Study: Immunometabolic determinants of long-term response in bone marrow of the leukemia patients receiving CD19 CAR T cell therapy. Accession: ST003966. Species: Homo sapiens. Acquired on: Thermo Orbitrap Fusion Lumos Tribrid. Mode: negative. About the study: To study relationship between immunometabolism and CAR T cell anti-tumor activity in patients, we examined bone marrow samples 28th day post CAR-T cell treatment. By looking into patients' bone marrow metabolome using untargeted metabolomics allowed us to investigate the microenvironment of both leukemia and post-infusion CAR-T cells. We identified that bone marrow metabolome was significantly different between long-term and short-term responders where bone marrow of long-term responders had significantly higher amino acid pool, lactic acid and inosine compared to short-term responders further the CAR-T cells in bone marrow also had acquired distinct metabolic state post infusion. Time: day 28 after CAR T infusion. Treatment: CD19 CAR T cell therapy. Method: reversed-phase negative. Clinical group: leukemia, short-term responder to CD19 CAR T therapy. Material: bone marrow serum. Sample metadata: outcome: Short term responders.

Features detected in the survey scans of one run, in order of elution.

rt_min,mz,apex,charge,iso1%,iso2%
11.37,113.9262,7.6e5,-,-,-
11.37,559.0413,7.6e5,-,-,-
11.37,457.0311,7.5e5,-,-,-
11.37,461.0247,7.5e5,-,-,-
11.37,214.9937,7.5e5,-,-,-
11.37,489.0375,6.8e5,-,-,-
11.37,543.0468,6.7e5,-,-,-
11.37,273.1343,6.6e5,-,-,-
11.37,369.0163,6.5e5,-,-,-
11.37,609.0389,6.4e5,-,-,-
11.37,142.9290,6.3e5,-,-,-
11.37,257.1030,6.3e5,-,-,-
11.37,521.0250,6.2e5,-,-,-
11.37,547.0586,6.2e5,-,-,-
11.37,553.0317,6.1e5,-,-,-
11.37,493.0496,5.9e5,-,-,-
11.37,509.0439,5.8e5,-,-,-
11.37,571.0413,5.8e5,-,-,-
11.37,409.0301,5.4e5,-,-,-
11.37,459.0473,5.3e5,-,-,-
11.37,229.1082,5.3e5,-,-,-
11.37,591.0484,5.3e5,-,-,-
11.37,187.0612,5.1e5,-,-,-
11.37,523.0405,5.1e5,-,-,-
11.37,465.0549,5.0e5,-,-,-
11.37,521.0441,4.9e5,-,-,-
11.37,134.8652,4.7e5,-,-,-
11.37,470.9895,4.7e5,-,-,-
11.37,270.9813,4.6e5,-,-,-
11.37,528.9934,4.3e5,-,-,-
11.37,571.0027,4.2e5,-,-,-
11.38,133.9236,1.4e6,-,-,-
11.38,447.0277,1.3e6,-,-,-
11.38,248.9022,1.1e6,-,-,-
11.38,333.0172,8.5e5,-,-,-
11.38,271.0007,6.0e5,-,-,-
11.38,423.0274,5.4e5,-,-,-
11.38,651.0274,5.0e5,-,-,-
11.38,255.0261,5.0e5,-,-,-
11.38,557.0059,4.8e5,-,-,-
11.38,494.9906,4.8e5,-,-,-
11.38,615.0087,4.8e5,-,-,-
11.38,116.9957,4.6e5,-,-,-
11.38,613.0309,4.6e5,-,-,-
11.38,157.0506,4.5e5,-,-,-
11.38,159.0074,4.5e5,-,-,-
11.38,469.3302,4.2e5,-,-,-
11.39,435.0081,1.2e6,-,-,-
11.39,286.9934,9.2e5,-,-,-
11.39,331.0007,9.1e5,-,-,-
11.39,461.0435,6.7e5,-,-,-
11.39,228.9900,5.8e5,-,-,-
11.39,575.0351,4.3e5,-,-,-
11.39,421.0298,4.1e5,-,-,-
11.40,365.0044,9.0e5,-,-,-
11.40,625.0502,5.0e5,-,-,-
11.40,164.9968,3.9e5,-,-,-
11.41,427.0209,9.4e5,-,-,-
11.41,197.0031,5.5e5,-,-,-
11.41,220.9414,5.1e5,-,-,-
11.41,330.9824,4.2e5,-,-,-
11.42,399.0082,1.5e6,-,-,-
11.42,431.0152,1.4e6,-,-,-
11.42,439.3796,1.3e6,-,-,-
11.42,501.0362,1.3e6,-,-,-
11.42,529.0308,1.2e6,-,-,-
11.42,403.0017,1.1e6,-,-,-
11.42,385.0104,1.1e6,-,-,-
11.42,533.0426,9.5e5,-,-,-
11.42,483.0454,8.4e5,-,-,-
11.42,511.0215,7.8e5,-,-,-
11.42,231.0874,7.1e5,-,-,-
11.42,565.0491,7.0e5,-,-,-
11.42,491.0339,6.7e5,-,-,-
11.42,130.9290,6.0e5,-,-,-
11.42,481.3133,5.6e5,-,-,-
11.42,271.1187,5.2e5,-,-,-
11.42,463.0398,5.1e5,-,-,-
11.42,639.0289,5.1e5,-,-,-
11.42,533.3845,5.0e5,-,-,-
11.42,571.0223,5.0e5,-,-,-
11.42,545.0436,4.4e5,-,-,-
11.42,128.9968,4.1e5,-,-,-
11.43,646.4277,1.1e6,-,-,-
11.43,413.0245,9.9e5,-,-,-
11.43,287.1136,8.8e5,-,-,-
11.43,565.4473,8.7e5,-,-,-
11.43,507.0280,8.6e5,-,-,-
11.43,136.8917,8.5e5,-,-,-
11.43,555.0290,8.3e5,-,-,-
11.43,523.0223,8.3e5,-,-,-
11.43,393.0173,8.1e5,-,-,-
11.43,273.0979,7.6e5,-,-,-
11.43,505.0319,7.5e5,-,-,-
11.43,329.1607,6.9e5,-,-,-
11.43,299.0139,6.0e5,-,-,-
11.43,453.3953,5.6e5,-,-,-
11.43,567.4627,5.4e5,-,-,-
11.43,343.1399,5.1e5,-,-,-
11.43,503.0348,4.7e5,-,-,-
11.43,482.9902,4.2e5,-,-,-
11.44,339.1999,1.4e6,-,-,-
11.44,359.2076,1.4e6,-,-,-
11.44,118.9268,1.2e6,-,-,-
11.44,400.1480,1.2e6,-,-,-
11.44,231.9317,1.0e6,-,-,-
11.44,441.0187,8.1e5,-,-,-
11.44,363.0269,7.2e5,-,-,-
11.44,498.2897,6.9e5,-,-,-
11.44,128.9285,6.2e5,-,-,-
11.44,537.0384,5.6e5,-,-,-
11.44,243.0874,5.0e5,-,-,-
11.44,102.9320,5.0e5,-,-,-
11.44,427.0404,4.8e5,-,-,-
11.44,591.0099,4.6e5,-,-,-
11.44,455.0344,4.6e5,-,-,-
11.44,259.1186,4.3e5,-,-,-
11.45,423.3484,1.5e6,-,-,-
11.45,367.0017,1.3e6,-,-,-
11.45,527.0347,1.2e6,-,-,-
11.45,445.0313,1.1e6,-,-,-
11.45,349.0110,9.9e5,-,-,-
11.45,521.4208,9.5e5,-,-,-
11.45,409.0119,8.9e5,-,-,-
11.45,477.0376,8.7e5,-,-,-
11.45,259.0822,8.3e5,-,-,-
11.45,431.0331,6.7e5,-,-,-
11.45,509.3847,6.2e5,-,-,-
11.45,605.0267,6.1e5,-,-,-
11.45,587.0360,5.3e5,-,-,-
11.45,509.4211,4.9e5,-,-,-
11.45,469.3899,4.8e5,-,-,-
11.45,389.0226,4.8e5,-,-,-
11.45,521.0439,4.3e5,-,-,-
11.46,411.0085,1.1e6,-,-,-
11.46,334.9949,1.1e6,-,-,-
11.46,307.0006,1.1e6,-,-,-
11.46,511.0402,8.7e5,-,-,-
11.46,435.0274,8.5e5,-,-,-
11.46,429.0180,8.5e5,-,-,-
11.46,365.0232,8.1e5,-,-,-
11.46,397.0300,7.7e5,-,-,-
11.46,473.0250,7.6e5,-,-,-
11.46,467.0340,7.2e5,-,-,-
11.46,313.0098,7.1e5,-,-,-
11.46,367.0197,7.0e5,-,-,-
11.46,539.0347,6.6e5,-,-,-
11.46,282.9812,6.1e5,-,-,-
11.46,223.0199,6.0e5,-,-,-
11.46,617.0260,5.7e5,-,-,-
11.46,443.0340,5.2e5,-,-,-
11.46,659.0361,5.1e5,-,-,-
11.46,651.0274,4.5e5,-,-,-
11.46,559.0029,4.4e5,-,-,-
11.46,693.0363,4.2e5,-,-,-
11.46,253.0103,3.8e5,-,-,-
11.46,291.0073,1.5e6,-,-,-
11.46,383.0141,1.5e6,-,-,-
11.46,324.9917,1.1e6,-,-,-
11.46,319.0009,1.0e6,-,-,-
11.46,363.0068,1.0e6,-,-,-
11.46,449.0239,9.9e5,-,-,-
11.46,284.9971,9.7e5,-,-,-
11.46,223.0000,8.6e5,-,-,-
11.46,481.0302,7.9e5,-,-,-
11.46,305.0231,7.9e5,-,-,-
11.46,312.9916,6.8e5,-,-,-
11.46,335.0137,6.7e5,-,-,-
11.46,359.0135,6.6e5,-,-,-
11.46,401.0230,5.7e5,-,-,-
11.46,116.9957,4.6e5,-,-,-
11.46,417.0367,4.5e5,-,-,-
11.46,621.0386,4.4e5,-,-,-
11.46,851.5640,4.0e5,-,-,-
11.46,515.0342,4.0e5,3,131,-
11.47,339.0072,1.4e6,-,-,-
11.47,377.0043,9.4e5,-,-,-
11.47,298.9941,7.4e5,-,-,-
11.47,314.9883,7.1e5,-,-,-
11.47,293.0034,5.6e5,-,-,-
11.47,233.0041,4.7e5,-,-,-
11.47,270.9814,4.3e5,-,-,-
11.47,236.9959,3.9e5,-,-,-
11.47,221.0039,3.6e5,-,-,-
11.49,232.9844,5.6e5,-,-,-
11.49,545.4212,5.3e5,-,-,-
11.49,131.0350,5.1e5,-,-,-
11.49,231.0055,4.8e5,-,-,-
11.49,265.0102,4.6e5,-,-,-
11.49,159.0663,3.9e5,-,-,-
11.49,277.0099,3.2e5,-,-,-
11.50,665.0421,3.5e5,-,-,-
11.50,615.0461,5.6e5,-,-,-
11.50,538.9968,3.7e5,-,-,-
11.52,591.0283,4.2e5,-,-,-
11.52,528.9935,4.2e5,-,-,-
11.52,494.9902,3.1e5,-,-,-
11.53,205.0092,4.8e5,-,-,-
11.53,609.0181,4.1e5,-,-,-
11.53,306.9825,3.8e5,-,-,-
